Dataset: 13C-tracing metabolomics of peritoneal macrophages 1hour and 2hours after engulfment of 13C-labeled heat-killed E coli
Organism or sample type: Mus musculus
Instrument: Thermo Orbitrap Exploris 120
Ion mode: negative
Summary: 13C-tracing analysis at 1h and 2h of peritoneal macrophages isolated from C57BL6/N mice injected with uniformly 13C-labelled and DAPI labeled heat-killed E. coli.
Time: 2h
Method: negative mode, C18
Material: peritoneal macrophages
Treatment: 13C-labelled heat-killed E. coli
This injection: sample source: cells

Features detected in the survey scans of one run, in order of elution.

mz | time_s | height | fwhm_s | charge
579.358 | 208 | 1.3e5 | 5 | -
336.966 | 208 | 1.0e5 | 5 | -
758.575 | 208 | 8.4e4 | 14 | -
680.476 | 208 | 8.4e4 | 6 | -
573.486 | 208 | 7.0e4 | 3 | -
367.246 | 209 | 2.4e5 | 9 | -
116.932 | 209 | 2.2e5 | 1 | -
110.899 | 209 | 9.8e4 | 10 | -
166.994 | 209 | 8.6e4 | 2 | -
187.098 | 209 | 7.5e4 | 4 | -
144.041 | 209 | 6.9e4 | 4 | -
761.561 | 209 | 5.9e4 | 2 | -
276.058 | 209 | 3.5e5 | 42 | -
767.520 | 209 | 1.4e5 | 9 | -
739.632 | 209 | 1.3e5 | 12 | -
291.067 | 209 | 1.2e5 | 4 | -
331.284 | 209 | 1.1e5 | 3 | -
618.485 | 209 | 1.1e5 | 10 | -
337.018 | 209 | 1.1e5 | 8 | -
529.297 | 209 | 1.1e5 | 1 | -
725.496 | 209 | 9.4e4 | 3 | -
493.188 | 209 | 8.4e4 | 2 | -
349.073 | 209 | 8.4e4 | 13 | -
814.516 | 209 | 7.4e4 | 3 | -
757.524 | 209 | 3.7e5 | 24 | -
814.558 | 209 | 9.4e4 | 3 | -
585.528 | 209 | 8.5e4 | 5 | -
707.578 | 209 | 7.4e4 | 2 | -
306.196 | 209 | 6.9e4 | 2 | -
765.527 | 209 | 3.2e5 | 18 | -
704.569 | 209 | 3.0e5 | 14 | -
723.479 | 209 | 2.1e5 | 6 | -
127.341 | 209 | 1.5e5 | 2 | -
298.157 | 209 | 1.5e5 | 4 | -
411.234 | 209 | 1.2e5 | 7 | -
407.266 | 209 | 1.1e5 | 13 | -
713.494 | 209 | 9.3e4 | 3 | -
515.362 | 209 | 7.6e4 | 2 | -
484.331 | 209 | 7.5e4 | 2 | -
418.344 | 210 | 7.7e4 | 2 | -
